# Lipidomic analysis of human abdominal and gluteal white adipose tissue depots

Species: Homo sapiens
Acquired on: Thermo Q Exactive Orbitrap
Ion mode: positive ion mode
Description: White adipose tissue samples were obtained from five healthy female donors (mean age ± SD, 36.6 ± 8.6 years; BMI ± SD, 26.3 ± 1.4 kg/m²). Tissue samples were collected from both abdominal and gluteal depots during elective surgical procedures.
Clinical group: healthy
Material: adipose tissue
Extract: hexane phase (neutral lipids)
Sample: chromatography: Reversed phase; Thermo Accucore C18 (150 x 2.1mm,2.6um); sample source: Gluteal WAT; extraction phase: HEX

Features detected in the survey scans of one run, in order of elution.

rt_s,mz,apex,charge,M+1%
265,408.369,4.6e5,1,21
265,623.454,3.2e5,2,75
265,469.362,2.6e5,-,-
265,667.981,1.5e5,-,-
265,711.506,1.1e5,-,-
265,391.342,1.1e5,-,-
265,545.462,6.5e4,-,-
265,336.129,5.9e4,-,-
268,459.267,5.1e5,1,36
268,504.324,3.2e5,-,-
268,393.290,1.7e5,-,-
268,282.280,1.1e5,-,-
268,372.066,5.1e4,-,-
270,601.440,3.4e5,2,72
270,270.280,1.6e5,-,-
270,603.535,7.1e4,-,-
273,364.342,4.5e5,-,-
273,579.427,4.4e5,2,60
273,363.293,2.7e5,-,-
273,347.316,2.2e5,-,-
273,385.235,9.5e4,-,-
273,429.123,6.0e4,-,-
273,452.338,5.7e4,-,-
276,548.394,1.7e5,3,90
276,624.459,8.8e4,-,-
276,836.089,8.5e4,-,-
276,338.342,7.4e4,-,-
276,295.212,5.4e4,-,-
276,521.383,5.1e4,-,-
278,557.414,4.3e5,2,63
278,535.401,3.8e5,2,66
278,592.420,8.2e4,-,-
278,833.640,7.6e4,-,-
278,513.096,6.0e4,-,-
278,432.333,5.6e4,-,-
281,303.290,2.9e5,-,-
281,325.272,1.6e5,-,-
281,474.307,1.5e5,-,-
281,788.610,1.4e5,-,-
281,727.026,1.1e5,-,-
